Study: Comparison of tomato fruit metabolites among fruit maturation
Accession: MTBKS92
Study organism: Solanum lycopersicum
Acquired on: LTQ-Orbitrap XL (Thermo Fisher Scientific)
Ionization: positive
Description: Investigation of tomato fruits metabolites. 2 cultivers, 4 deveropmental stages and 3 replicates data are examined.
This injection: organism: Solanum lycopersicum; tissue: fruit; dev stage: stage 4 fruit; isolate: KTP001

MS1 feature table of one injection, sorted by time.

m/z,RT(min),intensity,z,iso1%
199.029,98.58,7.9e4,-,-
327.106,98.70,5.2e4,-,-
235.175,98.70,4.4e4,-,-
578.123,98.70,4.4e4,-,-
578.171,98.73,4.5e4,-,-
113.964,98.88,3.6e5,-,-
327.102,98.88,6.8e4,-,-
578.062,98.88,4.2e4,-,-
199.312,99.00,6.4e4,-,-
327.095,99.03,4.9e4,-,-
235.176,99.06,5.5e4,-,-
327.084,99.12,7.2e4,-,-
578.019,99.12,5.2e4,-,-
239.995,99.15,5.4e4,-,-
128.071,99.15,4.4e4,-,-
327.072,99.21,4.6e4,-,-
235.184,99.30,5.7e4,-,-
327.087,99.48,4.8e4,-,-
182.985,99.54,4.5e5,-,-
327.055,99.85,5.2e4,-,-
